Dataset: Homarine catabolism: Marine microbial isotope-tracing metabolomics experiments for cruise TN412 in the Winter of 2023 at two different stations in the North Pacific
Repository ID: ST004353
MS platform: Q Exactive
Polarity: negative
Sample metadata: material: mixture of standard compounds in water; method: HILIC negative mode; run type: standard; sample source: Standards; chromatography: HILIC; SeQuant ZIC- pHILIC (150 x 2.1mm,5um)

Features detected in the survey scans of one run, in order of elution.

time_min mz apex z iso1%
18.17 158.046 5.2e4 - -
18.17 84.027 5.1e4 - -
18.17 193.073 4.9e4 - -
18.19 250.922 5.8e4 - -
18.22 76.987 1.8e5 - -
18.22 117.045 6.7e4 - -
18.22 272.900 5.5e4 - -
18.22 158.035 4.8e4 - -
18.22 132.019 4.7e4 - -
18.23 228.089 4.8e4 - -
18.25 61.002 2.1e5 - -
18.25 271.901 5.2e4 - -
18.30 66.009 2.8e5 - -
18.30 97.040 1.6e5 - -
18.30 109.941 5.9e4 - -
18.30 94.004 5.4e4 - -
18.34 214.082 1.2e5 - -
18.37 137.940 1.8e5 - -
18.39 61.017 3.0e5 - -
18.44 80.964 3.9e5 - -
18.48 185.083 6.1e4 - -
18.54 82.040 4.0e5 - -
18.54 81.045 3.6e5 - -
18.54 107.024 3.3e5 - -
18.54 95.024 3.2e5 - -
18.54 159.067 2.5e5 - -
18.54 121.040 2.3e5 - -
18.54 125.035 1.7e5 - -
18.54 137.940 1.5e5 - -
18.54 99.019 1.4e5 - -
18.54 137.035 1.1e5 - -
18.54 94.029 1.1e5 - -
18.54 179.057 7.2e4 - -
18.54 79.029 7.2e4 - -
18.54 160.062 6.5e4 - -
18.56 82.029 4.3e5 - -
18.56 66.009 3.3e5 - -
18.56 123.055 2.9e5 - -
18.56 110.035 2.7e5 - -
18.56 124.051 2.6e5 - -
